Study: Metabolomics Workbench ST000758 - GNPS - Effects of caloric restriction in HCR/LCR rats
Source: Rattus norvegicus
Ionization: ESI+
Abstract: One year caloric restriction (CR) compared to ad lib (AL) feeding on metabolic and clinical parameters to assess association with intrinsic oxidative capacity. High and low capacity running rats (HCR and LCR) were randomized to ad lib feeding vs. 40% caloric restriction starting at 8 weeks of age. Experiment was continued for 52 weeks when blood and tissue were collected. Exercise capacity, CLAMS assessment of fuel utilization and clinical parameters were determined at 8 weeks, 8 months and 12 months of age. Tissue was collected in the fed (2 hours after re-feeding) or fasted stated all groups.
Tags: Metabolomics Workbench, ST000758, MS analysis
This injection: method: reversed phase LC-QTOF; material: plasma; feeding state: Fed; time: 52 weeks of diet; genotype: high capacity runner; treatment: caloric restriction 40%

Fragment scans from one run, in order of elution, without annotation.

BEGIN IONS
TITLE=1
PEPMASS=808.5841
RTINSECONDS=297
808.579 100
790.569 64
184.073 17
749.501 2
772.540 2
END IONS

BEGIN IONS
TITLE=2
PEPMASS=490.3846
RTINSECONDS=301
490.383 100
100.112 45
371.240 22
167.033 7
473.143 6
83.088 3
END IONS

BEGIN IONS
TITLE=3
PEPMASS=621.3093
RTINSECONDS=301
621.309 100
565.247 14
509.187 12
561.345 4
453.126 3
377.092 2
279.113 2
117.010 2
271.208 1
535.231 1
397.063 1
335.176 1
501.317 1
223.047 1
223.058 1
321.022 1
591.291 1
147.117 1
END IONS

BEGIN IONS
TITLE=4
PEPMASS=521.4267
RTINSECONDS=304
521.434 100
417.157 32
59.062 25
335.188 6
361.099 6
147.022 5
504.403 4
335.170 4
165.028 4
305.030 4
439.742 4
504.445 3
279.114 3
223.048 3
88.112 2
256.959 2
444.379 2
220.133 2
END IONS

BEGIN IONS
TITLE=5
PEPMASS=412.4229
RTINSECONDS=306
395.388 100
59.063 56
149.017 25
354.366 22
403.273 19
219.067 11
377.340 9
377.190 5
100.115 2
END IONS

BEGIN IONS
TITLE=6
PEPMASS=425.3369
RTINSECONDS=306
425.337 100
313.178 15
369.243 7
239.153 5
407.379 5
172.979 5
408.229 3
408.396 2
184.075 2
57.071 1
163.076 1
END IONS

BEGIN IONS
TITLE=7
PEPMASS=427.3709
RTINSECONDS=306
221.155 100
409.295 52
233.155 44
410.328 39
233.145 20
410.392 19
410.360 13
END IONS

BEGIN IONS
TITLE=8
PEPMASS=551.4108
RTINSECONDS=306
383.332 100
551.418 49
367.343 13
534.339 5
88.114 2
END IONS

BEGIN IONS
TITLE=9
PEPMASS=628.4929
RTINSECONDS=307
628.491 100
369.349 65
611.448 42
371.104 40
355.068 32
593.454 25
383.310 15
383.327 15
429.088 14
383.345 10
267.000 8
179.176 7
229.192 5
223.065 5
473.485 4
367.336 3
161.133 2
END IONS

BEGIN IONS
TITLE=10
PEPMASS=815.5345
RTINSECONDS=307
797.584 100
219.173 41
184.072 24
686.374 13
798.492 12
658.387 12
413.265 11
580.337 9
756.524 8
786.595 7
185.070 6
804.595 5
798.526 5
795.600 5
755.490 5
488.343 4
806.596 4
353.229 4
END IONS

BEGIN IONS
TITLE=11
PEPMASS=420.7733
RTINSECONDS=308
317.177 100
420.774 42
335.191 37
411.765 22
367.340 17
385.348 11
323.222 10
353.193 9
275.014 8
274.972 6
149.022 6
411.781 6
181.025 6
276.170 5
86.100 4
336.194 4
125.000 3
213.163 3
END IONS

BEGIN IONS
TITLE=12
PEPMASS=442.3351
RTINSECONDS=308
425.299 100
369.237 59
313.178 49
88.110 8
257.115 8
313.197 8
425.359 6
407.383 6
149.093 6
407.434 5
369.267 3
57.069 3
149.017 3
205.154 2
END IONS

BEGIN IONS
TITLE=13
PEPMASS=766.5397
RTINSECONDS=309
383.331 100
748.521 43
749.539 37
706.426 35
369.354 25
731.529 19
367.330 14
331.189 10
607.508 10
731.557 9
384.331 9
184.070 9
642.494 8
385.333 8
308.295 7
749.573 6
748.554 6
367.352 5
END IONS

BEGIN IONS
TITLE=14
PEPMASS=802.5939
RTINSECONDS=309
784.580 100
802.589 36
184.073 20
END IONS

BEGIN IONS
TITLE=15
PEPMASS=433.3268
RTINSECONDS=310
149.023 100
289.184 48
71.089 28
85.103 18
416.354 17
120.095 15
416.263 12
416.219 11
341.182 10
120.091 9
57.071 6
119.081 6
119.098 6
342.187 5
275.149 5
141.164 3
127.148 3
69.035 2
END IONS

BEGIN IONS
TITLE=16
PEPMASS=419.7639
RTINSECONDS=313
149.023 100
333.172 91
351.184 52
153.052 48
419.763 43
402.363 22
181.086 16
163.019 12
315.159 12
384.252 10
313.002 9
401.354 8
383.338 8
367.346 8
167.039 7
85.103 6
125.001 6
181.032 5
END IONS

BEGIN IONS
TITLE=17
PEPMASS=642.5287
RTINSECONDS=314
642.523 100
507.404 97
625.417 61
467.372 56
589.480 54
313.273 32
387.196 26
369.354 23
607.479 20
371.101 17
355.062 14
331.129 11
370.349 10
351.252 9
367.349 8
607.463 8
371.359 8
429.079 7
END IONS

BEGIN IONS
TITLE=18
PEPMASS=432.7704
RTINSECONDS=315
341.178 100
359.188 37
432.775 29
323.235 8
423.789 6
181.026 6
423.766 6
397.354 5
165.019 4
323.218 3
178.030 3
END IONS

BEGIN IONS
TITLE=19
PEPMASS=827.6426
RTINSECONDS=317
809.584 100
184.073 18
185.075 3
END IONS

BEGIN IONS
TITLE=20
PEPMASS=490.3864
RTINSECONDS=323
100.113 100
393.313 35
473.154 25
428.329 14
371.248 11
55.057 10
59.065 5
113.059 5
59.060 4
END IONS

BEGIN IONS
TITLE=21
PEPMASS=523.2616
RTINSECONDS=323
523.260 100
159.080 32
215.081 11
159.018 9
107.050 8
253.121 7
131.049 4
145.064 4
147.081 3
141.071 3
144.055 2
131.088 2
129.076 1
91.057 1
160.149 1
END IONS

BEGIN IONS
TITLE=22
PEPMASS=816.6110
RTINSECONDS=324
816.604 100
798.597 97
184.072 18
369.350 3
END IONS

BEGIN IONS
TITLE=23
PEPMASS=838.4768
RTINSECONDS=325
431.350 100
838.479 90
820.596 53
184.072 12
779.514 7
808.578 4
779.458 4
809.599 3
827.604 2
END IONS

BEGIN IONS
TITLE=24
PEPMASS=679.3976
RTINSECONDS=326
679.390 100
340.357 20
621.343 9
59.063 4
184.073 1
619.178 1
370.355 1
225.069 1
415.178 1
END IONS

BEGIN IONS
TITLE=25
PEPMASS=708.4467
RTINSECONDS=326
708.447 100
88.113 12
621.340 11
632.334 5
369.356 4
649.498 3
383.331 1
197.081 1
367.333 1
367.374 1
341.349 1
184.075 1
706.204 1
690.506 1
691.564 1
621.369 1
203.177 1
370.357 1
END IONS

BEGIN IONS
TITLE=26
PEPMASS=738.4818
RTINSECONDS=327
738.487 100
605.489 14
372.392 10
88.114 9
293.213 8
367.326 8
383.324 8
411.312 7
720.557 6
369.349 6
685.261 5
373.384 4
696.375 4
385.357 4
465.297 3
184.072 3
331.244 3
372.417 2
END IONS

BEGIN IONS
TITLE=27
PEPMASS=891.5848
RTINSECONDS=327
891.583 100
614.523 27
804.545 21
799.516 19
219.176 9
874.548 7
832.502 4
184.076 3
804.578 3
613.505 3
831.479 3
564.327 3
413.263 2
524.265 2
874.592 2
833.627 2
831.542 2
782.498 2
END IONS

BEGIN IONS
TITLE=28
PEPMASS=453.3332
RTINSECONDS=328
453.332 100
187.036 22
435.380 4
88.112 2
435.394 2
102.130 1
436.367 1
364.258 1
END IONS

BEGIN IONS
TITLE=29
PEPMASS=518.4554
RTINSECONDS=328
518.453 100
88.113 33
431.349 18
367.335 13
385.341 7
483.383 2
501.393 2
167.069 2
438.377 1
87.866 1
399.273 1
255.212 1
119.092 1
END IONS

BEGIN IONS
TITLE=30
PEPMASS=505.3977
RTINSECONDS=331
505.399 100
59.062 50
470.369 24
123.120 3
117.038 3
368.339 2
74.095 1
END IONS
